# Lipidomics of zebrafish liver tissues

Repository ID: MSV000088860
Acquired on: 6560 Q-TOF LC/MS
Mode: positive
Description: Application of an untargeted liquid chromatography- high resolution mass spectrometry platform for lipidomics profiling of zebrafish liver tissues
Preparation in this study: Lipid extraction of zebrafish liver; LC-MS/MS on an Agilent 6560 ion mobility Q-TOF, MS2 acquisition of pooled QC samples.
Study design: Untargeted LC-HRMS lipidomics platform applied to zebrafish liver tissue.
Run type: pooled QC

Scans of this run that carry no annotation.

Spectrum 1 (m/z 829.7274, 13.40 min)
67.0521:23 183.0977:63 183.1273:5 184.0689:48 554.5143:100 555.5080:89 556.5212:37 829.7211:47

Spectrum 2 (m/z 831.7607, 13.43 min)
117.0686:62 132.1018:64 186.0801:100 744.6223:21 803.0392:87 810.4277:53

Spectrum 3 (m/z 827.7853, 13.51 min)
110.1066:28 146.9809:11 553.5104:100 554.5193:29 743.5459:4 769.4695:16

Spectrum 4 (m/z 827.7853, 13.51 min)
552.5044:15 553.5107:100 554.5093:35 688.3376:5 827.7800:46

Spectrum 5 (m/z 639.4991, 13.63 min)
228.9843:31 359.2438:18 392.8219:5 392.9940:11 474.9986:5 476.0329:19 533.0793:8 556.9937:20 557.9910:9 639.4965:100

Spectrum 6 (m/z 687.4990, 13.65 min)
188.9996:5 228.9814:5 310.9913:11 350.9974:6 430.9261:3 441.1460:6 474.9907:13 526.8841:7 687.4960:100

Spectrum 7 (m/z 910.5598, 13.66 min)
360.3629:29 389.3920:32 390.3960:15 391.3997:30 492.9304:21 517.9819:18 521.8898:17 733.1536:17 809.1447:20 828.5443:100

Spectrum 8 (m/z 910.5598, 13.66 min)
304.2965:21 333.9935:21 360.3659:32 361.3685:24 389.3944:25 390.3948:14 767.1501:14 828.5470:73 829.5479:19 910.5504:100

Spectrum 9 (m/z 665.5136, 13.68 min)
149.0939:19 174.0110:9 268.9952:7 325.0545:8 420.0283:5 431.2798:13 442.0059:12 553.3266:5 569.3112:5 665.5096:100

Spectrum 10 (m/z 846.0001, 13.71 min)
269.0005:100 271.9714:24 433.0040:18 434.0086:19 434.9774:24 515.0051:45 517.9839:22 601.2145:13 787.6066:11 805.4573:25

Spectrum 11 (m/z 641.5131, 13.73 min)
144.9843:15 188.0345:15 228.9826:24 230.9908:23 268.9961:23 269.0363:31 270.0005:16 351.0443:16 433.0482:29 641.5129:100

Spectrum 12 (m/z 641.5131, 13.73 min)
230.9913:12 269.0032:7 269.0352:32 392.9890:7 396.0027:6 433.0488:19 474.9955:10 477.9717:15 515.0476:11 641.5132:100

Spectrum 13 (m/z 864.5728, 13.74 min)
228.9823:25 268.9986:100 392.9887:38 433.0063:36 515.0062:42 557.0005:53 638.9974:36 641.0026:20 720.9979:20 782.5619:90

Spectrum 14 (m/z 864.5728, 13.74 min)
268.9982:100 270.0003:25 433.0055:42 515.0084:93 556.9979:49 597.0079:43 638.9997:30 720.9994:38 782.5602:62 864.5724:50

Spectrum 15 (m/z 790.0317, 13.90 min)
85.1008:23 133.0847:43 244.9468:21 268.9997:100 270.0042:24 297.9995:20 433.0023:36 474.9902:26 515.0164:22 573.9653:19

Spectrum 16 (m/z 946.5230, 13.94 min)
105.9969:35 268.9995:39 350.9977:38 392.9883:36 433.0061:73 474.9912:45 515.0122:37 556.9988:35 639.0035:40 721.0029:100

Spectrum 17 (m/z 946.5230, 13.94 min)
268.9981:68 433.0024:100 515.0098:63 556.9904:70 638.9974:31 679.0132:76 698.9445:23 761.0150:35 884.9883:32 924.9984:24

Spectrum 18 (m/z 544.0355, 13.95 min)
104.9916:32 105.9955:39 128.9505:31 162.9395:4 269.0004:63 299.0065:100

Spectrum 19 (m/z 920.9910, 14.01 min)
87.0463:89 269.0009:100 392.9947:54 410.9604:44 592.9323:22 664.3677:76 674.9681:50 859.3682:60 917.8121:32
